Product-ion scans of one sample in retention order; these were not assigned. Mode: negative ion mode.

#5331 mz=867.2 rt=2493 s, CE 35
m/z 612.5, h 20 | m/z 735.4, h 17 | m/z 746.6, h 11 | m/z 752.1, h 21 | m/z 764.8, h 16 | m/z 780.2, h 26 | m/z 784.5, h 30 | m/z 801.6, h 14 | m/z 807.6, h 14 | m/z 818.1, h 49 | m/z 823.6, h 13 | m/z 830.3, h 13 | m/z 834.0, h 14 | m/z 835.9, h 28 | m/z 837.1, h 19 | m/z 840.4, h 25 | m/z 843.1, h 35 | m/z 844.4, h 31 | m/z 845.5, h 32 | m/z 848.4, h 100 | m/z 849.3, h 33 | m/z 851.9, h 21

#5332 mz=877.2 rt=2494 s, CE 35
m/z 707.0, h 18 | m/z 715.3, h 17 | m/z 755.6, h 17 | m/z 763.4, h 21 | m/z 786.5, h 21 | m/z 789.5, h 13 | m/z 790.4, h 18 | m/z 794.9, h 12 | m/z 811.8, h 17 | m/z 833.7, h 59 | m/z 838.4, h 15 | m/z 846.5, h 33 | m/z 847.4, h 28 | m/z 848.6, h 40 | m/z 850.4, h 23 | m/z 854.6, h 25 | m/z 855.4, h 47 | m/z 856.4, h 27 | m/z 859.4, h 100 | m/z 860.3, h 71 | m/z 861.4, h 13 | m/z 863.3, h 37

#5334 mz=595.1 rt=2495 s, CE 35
m/z 173.0, h 8 | m/z 191.0, h 3 | m/z 197.1, h 8 | m/z 223.1, h 10 | m/z 265.1, h 4 | m/z 271.1, h 7 | m/z 327.2, h 21 | m/z 353.2, h 7 | m/z 371.1, h 78 | m/z 389.2, h 14 | m/z 397.1, h 100 | m/z 576.7, h 3 | m/z 585.3, h 3

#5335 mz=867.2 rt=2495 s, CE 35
m/z 657.5, h 14 | m/z 679.5, h 14 | m/z 680.9, h 18 | m/z 696.8, h 15 | m/z 809.0, h 16 | m/z 816.0, h 27 | m/z 818.2, h 22 | m/z 822.2, h 28 | m/z 823.4, h 26 | m/z 827.3, h 21 | m/z 831.3, h 14 | m/z 835.8, h 28 | m/z 836.8, h 51 | m/z 842.7, h 21 | m/z 844.5, h 53 | m/z 845.3, h 52 | m/z 846.8, h 24 | m/z 848.7, h 100 | m/z 849.5, h 64 | m/z 850.2, h 36 | m/z 852.5, h 70 | m/z 857.5, h 22

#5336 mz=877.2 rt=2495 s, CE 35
m/z 682.4, h 15 | m/z 715.7, h 22 | m/z 738.7, h 10 | m/z 754.7, h 18 | m/z 755.3, h 11 | m/z 785.6, h 12 | m/z 788.6, h 16 | m/z 794.9, h 17 | m/z 803.3, h 14 | m/z 805.0, h 16 | m/z 811.7, h 49 | m/z 832.4, h 17 | m/z 833.4, h 16 | m/z 841.4, h 10 | m/z 846.7, h 48 | m/z 847.6, h 21 | m/z 848.5, h 24 | m/z 855.3, h 12 | m/z 859.5, h 100 | m/z 860.6, h 81 | m/z 863.0, h 34 | m/z 868.6, h 26

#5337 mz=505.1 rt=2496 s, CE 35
m/z 250.9, h 40 | m/z 253.1, h 100 | m/z 261.4, h 5 | m/z 281.3, h 3 | m/z 325.3, h 3 | m/z 340.5, h 5 | m/z 342.9, h 5 | m/z 371.0, h 3 | m/z 376.4, h 7 | m/z 389.3, h 6 | m/z 389.9, h 6 | m/z 414.3, h 3 | m/z 415.4, h 3 | m/z 430.1, h 4 | m/z 437.4, h 10 | m/z 441.3, h 8 | m/z 461.1, h 11 | m/z 474.3, h 6 | m/z 486.0, h 7 | m/z 487.3, h 17 | m/z 488.5, h 13 | m/z 495.9, h 8

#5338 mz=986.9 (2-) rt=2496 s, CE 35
m/z 830.4, h 16 | m/z 870.3, h 11 | m/z 879.1, h 32 | m/z 889.6, h 10 | m/z 895.4, h 8 | m/z 898.6, h 10 | m/z 904.4, h 11 | m/z 905.1, h 11 | m/z 910.2, h 6 | m/z 913.8, h 52 | m/z 919.2, h 38 | m/z 922.7, h 33 | m/z 954.2, h 12 | m/z 955.9, h 16 | m/z 956.6, h 12 | m/z 963.2, h 64 | m/z 964.1, h 7 | m/z 965.1, h 8 | m/z 969.2, h 100 | m/z 970.0, h 15 | m/z 972.2, h 28 | m/z 1125.5, h 8

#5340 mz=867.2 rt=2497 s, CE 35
m/z 700.5, h 13 | m/z 715.2, h 19 | m/z 725.5, h 13 | m/z 737.9, h 41 | m/z 752.2, h 19 | m/z 769.4, h 17 | m/z 775.4, h 36 | m/z 785.8, h 15 | m/z 793.9, h 29 | m/z 809.0, h 17 | m/z 823.0, h 25 | m/z 830.2, h 14 | m/z 831.3, h 18 | m/z 836.4, h 26 | m/z 839.3, h 15 | m/z 844.2, h 62 | m/z 845.6, h 33 | m/z 848.3, h 100 | m/z 849.5, h 97 | m/z 851.8, h 32 | m/z 852.5, h 53 | m/z 857.8, h 41

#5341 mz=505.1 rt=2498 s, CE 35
m/z 251.1, h 48 | m/z 253.1, h 100 | m/z 277.3, h 11 | m/z 308.2, h 15 | m/z 375.1, h 9 | m/z 376.4, h 15 | m/z 387.6, h 9 | m/z 389.4, h 19 | m/z 391.1, h 16 | m/z 415.1, h 14 | m/z 433.3, h 12 | m/z 437.3, h 10 | m/z 441.2, h 12 | m/z 446.0, h 11 | m/z 449.6, h 7 | m/z 461.2, h 38 | m/z 474.4, h 13 | m/z 475.5, h 12 | m/z 481.3, h 10 | m/z 485.9, h 8 | m/z 487.1, h 33 | m/z 496.5, h 16

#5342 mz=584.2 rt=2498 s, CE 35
m/z 358.2, h 100 | m/z 376.2, h 23

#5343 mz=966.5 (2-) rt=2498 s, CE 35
m/z 872.5, h 4 | m/z 881.5, h 4 | m/z 887.4, h 10 | m/z 890.9, h 6 | m/z 896.4, h 23 | m/z 905.5, h 12 | m/z 935.5, h 8 | m/z 939.3, h 4 | m/z 944.3, h 5 | m/z 947.8, h 15 | m/z 948.5, h 100 | m/z 950.7, h 4 | m/z 1922.0, h 4

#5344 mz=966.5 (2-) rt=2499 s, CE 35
m/z 887.6, h 8 | m/z 896.7, h 17 | m/z 905.7, h 14 | m/z 926.7, h 5 | m/z 933.6, h 3 | m/z 935.7, h 9 | m/z 939.7, h 5 | m/z 942.8, h 4 | m/z 944.5, h 3 | m/z 948.7, h 100

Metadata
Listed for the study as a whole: food metagenome, blank sample
MS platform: LTQ-FT (Thermo Fisher Scientific)
Run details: food: Pork hum; organism: food metagenome
Study: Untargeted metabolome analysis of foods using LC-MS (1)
